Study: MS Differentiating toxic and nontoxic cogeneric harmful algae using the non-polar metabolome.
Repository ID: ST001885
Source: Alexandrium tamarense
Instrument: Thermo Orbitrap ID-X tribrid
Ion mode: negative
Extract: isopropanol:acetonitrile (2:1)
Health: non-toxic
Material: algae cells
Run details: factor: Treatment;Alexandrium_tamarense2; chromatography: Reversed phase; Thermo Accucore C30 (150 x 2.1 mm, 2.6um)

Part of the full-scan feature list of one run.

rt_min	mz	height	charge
4.28	911.520	3.3e5	1
4.28	1251.942	1.9e5	1
4.28	383.353	1.9e5	-
4.28	789.511	1.8e5	1
4.28	949.620	1.7e5	1
4.29	656.493	4.1e5	-
4.29	1287.733	3.4e5	1
4.29	729.531	1.5e5	-
4.29	627.484	4.4e5	1
4.29	1121.334	2.8e5	1
4.29	565.556	2.4e5	1
4.29	633.582	2.3e5	-
4.29	760.522	2.2e5	-
4.29	933.539	2.1e5	1
4.29	1397.974	1.9e5	-
4.29	806.543	1.8e5	-
4.29	777.589	1.4e5	1
4.29	665.609	1.4e5	-
4.30	1333.001	3.7e5	1
4.30	677.499	3.5e5	1
4.30	227.181	3.1e5	-
4.30	927.636	2.6e5	1
4.30	1065.635	2.6e5	1
4.30	1191.917	2.0e5	1
4.30	575.431	1.6e5	1
4.31	1423.053	3.9e5	1
4.31	866.564	2.0e5	1
4.31	791.466	1.9e5	-
4.31	231.932	1.8e5	-
4.31	1623.158	1.8e5	1
4.31	777.662	1.5e5	-
4.31	1480.076	1.5e5	1
4.31	555.441	1.4e5	-
4.32	830.592	4.9e5	1
4.32	1342.026	4.8e5	1
4.32	197.808	3.9e5	-
4.32	1272.017	3.0e5	1
4.32	1260.017	2.7e5	-
4.32	866.600	2.5e5	1
4.32	806.484	1.8e5	1
4.33	677.609	6.5e5	1
4.33	823.558	4.5e5	1
4.33	467.448	2.6e5	1
4.33	714.508	2.3e5	1
4.33	1365.976	2.0e5	-
4.33	714.531	1.7e5	1
4.34	702.531	4.5e5	1
4.34	600.499	3.9e5	1
4.34	1419.996	2.6e5	1
4.34	1009.555	2.5e5	1
4.34	714.494	1.4e5	-
4.34	951.636	1.4e5	1
4.35	170.833	3.1e5	-
4.35	703.515	2.3e5	1
4.35	549.490	2.1e5	1
4.35	761.594	1.6e5	1
4.35	172.830	1.5e5	-
4.35	1239.918	1.5e5	1
4.36	1241.933	4.1e5	1
4.36	273.187	2.4e5	-
4.36	483.454	2.2e5	-
4.36	1498.006	1.8e5	1
4.36	168.836	1.6e5	-
4.37	743.532	6.6e5	1
4.37	749.473	4.0e5	1
4.37	255.233	3.6e5	-
4.37	481.463	3.0e5	-
4.37	774.495	2.8e5	1
4.37	521.470	1.9e5	-
4.37	732.563	1.8e5	1
4.38	611.453	2.6e5	1
4.38	869.500	2.0e5	1
4.38	733.505	1.5e5	-
4.38	753.532	1.3e5	1
4.40	705.531	4.3e5	1
4.40	614.498	1.8e5	1
4.41	658.472	9.0e5	1
4.41	721.502	4.0e5	1
4.41	728.547	4.0e5	1
4.41	535.474	3.1e5	-
4.41	1347.013	1.9e5	1
4.41	1347.960	1.4e5	1
4.42	650.468	9.2e5	-
4.42	1354.999	2.3e5	1
4.42	713.492	1.8e5	-
4.42	1074.871	1.8e5	1
4.42	629.981	1.7e5	-
4.42	639.078	1.6e5	-
4.42	703.552	1.5e5	-
4.43	660.501	9.5e5	1
4.43	1118.934	7.4e5	1
4.43	1099.664	6.1e5	1
4.43	772.522	3.5e5	-
4.43	479.448	2.0e5	1
4.43	367.264	1.4e5	-
4.44	552.465	6.0e5	1
4.44	997.519	3.2e5	1
4.44	636.276	2.9e5	-
4.44	659.505	2.6e5	-
4.44	1141.971	2.3e5	1
4.44	1184.997	1.7e5	-
4.44	723.557	1.6e5	1
4.44	537.490	1.5e5	-
4.45	1185.994	5.8e5	1
4.45	563.540	4.7e5	-
4.45	607.458	2.7e5	1
4.45	901.549	2.1e5	-
4.45	1437.064	1.9e5	1
4.45	479.091	1.4e5	-
4.46	677.547	6.3e5	-
4.46	746.488	4.5e5	1
4.46	702.548	3.4e5	-
4.46	689.511	2.6e5	-
4.46	690.514	2.1e5	-
4.46	1286.032	1.9e5	1
4.46	1268.059	1.8e5	-
4.46	714.508	1.7e5	1
4.47	915.545	3.6e5	1
4.47	689.547	3.0e5	1
4.47	731.522	2.7e5	1
4.47	1293.071	2.3e5	1
4.47	642.490	1.9e5	-
4.47	1039.596	1.8e5	-
4.47	728.515	1.8e5	-
4.47	684.542	1.7e5	-
4.47	749.666	1.5e5	-
4.48	1337.026	8.5e5	1
4.48	1213.985	5.8e5	1
4.48	1125.680	5.7e5	1
4.48	688.425	3.5e5	-
4.48	837.529	3.2e5	1
4.48	830.592	2.3e5	-
4.48	735.651	1.9e5	-
4.48	650.617	1.8e5	-
4.48	1201.745	1.7e5	-
4.48	793.514	1.7e5	1
4.48	630.487	1.6e5	-
4.48	698.477	1.5e5	-
4.48	706.436	1.5e5	-
4.49	841.522	3.7e5	1
4.49	485.274	3.5e5	-
4.49	505.352	3.4e5	-
4.49	678.551	3.3e5	1
4.49	594.554	2.4e5	-
4.49	1080.634	2.2e5	1
4.49	1103.730	2.2e5	-
4.49	564.544	1.7e5	-
4.49	725.557	1.5e5	-
4.49	765.483	1.5e5	-
4.49	687.484	1.4e5	-
4.49	576.476	1.4e5	-
4.50	928.834	6.2e5	1
4.50	846.535	5.1e5	1
4.50	173.435	3.7e5	-
4.50	683.489	2.7e5	1
4.50	903.636	2.5e5	1
4.50	892.541	2.3e5	-
4.50	575.431	2.0e5	-
4.50	779.535	1.8e5	-
4.50	813.480	1.5e5	-
4.50	577.520	1.5e5	-
4.50	791.677	1.4e5	1
4.50	626.536	1.4e5	-
4.51	647.444	9.2e5	1
4.51	691.563	4.4e5	1
4.51	649.614	4.1e5	-
4.51	771.451	2.3e5	1
4.51	1255.971	1.8e5	-
4.51	719.656	1.6e5	1
4.51	744.518	1.6e5	-
4.51	632.490	1.6e5	-
4.51	736.654	1.4e5	-
4.52	739.515	4.6e5	1
4.52	951.802	2.3e5	1
4.52	608.570	1.8e5	-
4.52	339.326	1.7e5	-
4.52	933.539	1.7e5	1
4.52	621.546	1.7e5	-
4.52	631.458	9.4e5	1
4.52	1243.934	2.7e5	1
4.52	717.579	2.1e5	1
4.52	709.505	1.7e5	-
4.52	761.594	1.3e5	-
4.53	1485.103	3.2e5	1
4.53	674.468	3.1e5	-
4.54	940.614	4.3e5	1
4.54	1385.071	4.2e5	1
4.54	293.176	3.9e5	-
4.54	862.597	1.5e5	1
4.54	1299.949	1.4e5	-
4.54	815.514	1.3e5	1
4.55	1099.273	8.1e5	1
4.55	875.553	5.1e5	1
4.55	1297.943	2.7e5	-
4.55	682.526	1.7e5	1
4.55	1323.942	1.7e5	1
4.55	639.484	1.4e5	-
4.55	785.531	1.4e5	-
4.56	844.595	3.2e5	1
4.56	495.479	2.1e5	1
